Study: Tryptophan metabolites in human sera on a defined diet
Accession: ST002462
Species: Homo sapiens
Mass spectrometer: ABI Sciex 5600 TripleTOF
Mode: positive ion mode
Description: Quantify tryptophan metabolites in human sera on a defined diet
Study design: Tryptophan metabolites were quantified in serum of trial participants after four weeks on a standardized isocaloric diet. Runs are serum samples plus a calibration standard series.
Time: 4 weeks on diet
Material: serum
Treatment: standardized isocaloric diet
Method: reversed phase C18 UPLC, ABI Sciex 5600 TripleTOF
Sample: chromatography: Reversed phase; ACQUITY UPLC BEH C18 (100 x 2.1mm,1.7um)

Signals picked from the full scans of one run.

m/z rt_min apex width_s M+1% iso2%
338.307 14.57 4.8e3 7 - -
449.347 14.57 2.4e3 11 26 -
489.344 14.57 2.0e3 14 36 -
453.350 14.57 1.5e3 14 - -
283.275 14.57 1.4e3 9 - -
297.277 14.57 1.2e3 9 - -
413.318 14.61 1.2e4 16 31 5
257.277 14.61 6.7e3 14 22 -
395.269 14.61 3.3e3 11 27 44
354.237 14.61 1.6e3 12 - -
364.326 14.61 1.6e3 12 - -
239.264 14.61 1.5e3 11 - -
252.261 14.61 1.3e3 16 27 -
465.340 14.64 4.1e3 14 - -
457.338 14.64 3.1e3 9 - -
425.343 14.64 1.9e3 16 42 -
237.211 14.64 1.8e3 16 - -
493.423 14.64 1.4e3 7 - -
278.242 14.64 1.2e3 14 - -
54.012 14.68 1.9e4 9 - -
236.189 14.68 1.0e4 7 - -
228.221 14.68 4.8e3 9 16 -
226.205 14.68 4.6e3 9 - -
254.241 14.68 3.6e3 14 - -
250.206 14.68 2.4e3 9 - -
209.177 14.68 1.9e3 18 - -
266.203 14.68 1.8e3 18 - -
468.366 14.68 1.5e3 16 - -
214.203 14.72 1.9e4 7 17 -
212.187 14.72 1.4e4 7 - -
252.186 14.72 6.7e3 7 - -
350.273 14.72 5.8e3 11 - -
197.174 14.72 5.7e3 7 - -
195.159 14.72 5.1e3 7 - -
177.145 14.72 4.7e3 7 - -
194.174 14.72 3.6e3 11 - -
184.189 14.72 2.7e3 11 - -
464.371 14.72 2.3e3 11 - -
149.147 14.72 2.2e3 7 - -
161.149 14.72 1.3e3 7 - -
200.186 14.76 7.8e3 7 - -
222.171 14.76 6.4e3 7 - -
256.256 14.76 4.7e3 9 - -
183.157 14.76 3.0e3 7 - -
163.128 14.76 2.1e3 9 - -
272.253 14.76 2.0e3 7 - -
181.141 14.76 1.8e3 18 - -
332.296 14.76 1.6e3 11 - -
135.129 14.76 1.4e3 9 - -
479.322 14.84 1.5e4 7 - -
457.337 14.84 6.7e3 7 - -
242.239 14.84 3.9e3 7 18 -
258.236 14.84 2.0e3 11 - -
250.207 14.84 2.0e3 9 - -
474.366 14.84 1.5e3 14 - -
228.257 14.87 4.9e4 7 17 -
346.314 14.87 4.2e3 9 27 -
186.168 14.87 3.2e3 9 - -
324.329 14.87 3.1e3 9 28 -
244.218 14.87 2.5e3 7 - -
494.422 14.87 1.6e3 9 - -
169.139 14.87 1.4e3 12 - -
214.203 14.91 7.2e4 9 - -
207.182 14.91 3.9e4 11 23 -
230.201 14.91 3.6e4 12 - -
236.189 14.91 2.9e4 14 15 -
212.188 14.91 2.1e4 9 - -
197.175 14.91 1.7e4 9 - -
213.172 14.91 1.2e4 9 - -
177.146 14.91 5.8e3 9 - -
149.147 14.91 4.7e3 9 - -
161.149 14.91 4.1e3 14 - -
172.151 14.99 5.2e4 7 - -
170.135 14.99 4.6e4 7 - -
155.122 14.99 3.9e4 7 - -
153.107 14.99 3.2e4 7 - -
194.136 14.99 2.9e4 7 - -
109.111 14.99 2.3e4 7 - -
135.093 14.99 2.2e4 7 - -
306.277 14.99 2.0e4 14 20 -
165.129 14.99 1.9e4 7 - -
200.186 14.99 1.8e4 7 10 -
350.273 14.99 1.1e4 7 - -
312.291 14.99 8.9e3 9 19 -
210.133 14.99 8.8e3 7 - -
125.108 14.99 8.2e3 7 - -
152.122 14.99 7.8e3 7 - -
107.095 14.99 6.1e3 7 - -
183.157 14.99 5.9e3 9 - -
193.129 14.99 5.6e3 7 - -
142.137 14.99 4.5e3 7 - -
166.136 14.99 3.5e3 7 - -
222.171 14.99 3.2e3 9 - -
93.077 14.99 2.8e3 9 - -
67.059 14.99 2.7e3 14 - -
330.304 14.99 2.6e3 11 - -
91.061 14.99 2.5e3 9 - -
164.121 14.99 1.9e3 7 - -
81.076 14.99 1.9e3 9 - -
111.090 14.99 1.7e3 9 - -
294.277 14.99 1.6e3 11 - -
137.109 14.99 1.6e3 9 - -
95.093 14.99 1.3e3 14 - -
119.096 14.99 1.2e3 7 - -
352.288 15.03 1.0e5 14 28 4
375.368 15.03 6.7e3 18 - -
401.339 15.07 2.3e3 9 28 -
208.153 15.10 9.2e3 9 - -
186.168 15.10 7.4e3 9 - -
482.383 15.10 4.6e3 9 - -
169.139 15.10 3.3e3 9 - -
493.340 15.18 1.7e4 7 31 -
471.355 15.18 6.3e3 7 - -
441.342 15.18 1.5e3 23 42 -
180.118 15.18 1.4e3 14 - -
352.288 15.22 8.1e4 7 28 4
278.279 15.22 6.6e3 16 25 -
194.136 15.26 3.3e4 7 15 -
254.277 15.26 3.0e4 9 21 2
172.151 15.26 3.0e4 7 12 -
165.129 15.26 2.6e4 7 - -
306.277 15.26 2.6e4 7 21 -
155.122 15.26 2.0e4 7 - -
188.148 15.26 2.0e4 7 - -
193.128 15.26 1.5e4 7 - -
210.133 15.26 1.2e4 7 - -
109.111 15.26 9.9e3 7 - -
170.135 15.26 7.8e3 7 - -
171.119 15.26 6.8e3 7 - -
142.136 15.26 6.7e3 7 - -
166.135 15.26 6.3e3 7 - -
164.121 15.26 5.7e3 7 - -
312.290 15.26 5.1e3 7 - -
153.106 15.26 4.6e3 7 - -
125.107 15.26 4.1e3 7 - -
135.093 15.26 3.3e3 7 - -
368.264 15.26 2.7e3 14 - -
284.292 15.26 2.5e3 12 24 -
376.371 15.26 1.5e3 28 - -
330.304 15.26 1.5e3 9 - -
150.104 15.26 1.4e3 14 - -
107.095 15.26 1.4e3 7 - -
97.109 15.26 1.3e3 7 - -
67.059 15.26 1.3e3 7 - -
237.247 15.26 1.3e3 9 - -
409.306 15.30 2.0e3 14 - -
293.319 15.33 4.4e3 14 22 -
332.332 15.33 3.3e3 11 - -
315.293 15.33 3.0e3 11 40 -
346.313 15.33 2.1e3 9 - -
309.369 15.33 1.9e3 11 - -
122.107 15.33 1.7e3 9 - -
324.328 15.33 1.4e3 18 - -
310.347 15.37 2.0e5 11 30 4
333.320 15.37 4.5e3 11 24 -
416.366 15.37 4.1e3 9 30 -
315.212 15.37 3.9e3 9 31 -
469.447 15.37 1.3e3 16 - -
482.384 15.41 4.8e4 9 24 4
401.339 15.41 2.7e3 9 - -
464.370 15.41 1.5e3 11 - -
349.316 15.41 1.4e3 9 - -
447.402 15.41 1.4e3 16 - -
281.696 15.45 2.3e3 11 36 -
254.277 15.49 1.7e4 9 20 -
309.240 15.49 2.5e3 11 19 -
277.249 15.53 1.5e3 14 - -
421.308 15.56 3.7e3 9 23 -
429.372 15.56 2.2e3 18 31 -
366.306 15.64 2.4e3 9 - -
473.404 15.64 2.1e3 14 33 -
467.356 15.64 1.4e3 9 33 -
247.270 15.68 9.4e3 16 21 3
213.208 15.68 2.4e3 16 - -
227.226 15.68 2.1e3 18 - -
185.173 15.68 1.9e3 14 - -
122.107 15.68 1.8e3 16 - -
339.223 15.68 1.6e3 18 23 47
171.156 15.68 1.6e3 14 - -
195.195 15.68 1.5e3 11 21 -
157.138 15.68 1.3e3 16 - -
143.121 15.68 1.2e3 11 - -
265.283 15.72 4.8e4 16 19 2
348.329 15.72 2.3e4 9 24 3
242.275 15.72 1.8e4 7 - -
326.344 15.72 7.2e3 9 21 -
308.331 15.72 4.0e3 9 - -
360.331 15.72 3.0e3 7 - -
60.048 15.72 2.3e3 18 - -
199.191 15.72 2.3e3 16 13 -
305.280 15.72 1.3e3 11 - -
68.016 15.72 1.2e3 21 - -
283.296 15.76 6.2e4 16 22 2
469.448 15.76 7.7e3 9 32 5
491.432 15.76 5.0e3 11 34 -
380.256 15.76 2.0e3 14 - -
471.190 15.76 1.8e3 9 19 -
451.219 15.76 1.5e3 11 - -
392.336 15.76 1.5e3 34 - -
280.296 15.79 1.4e5 9 28 -
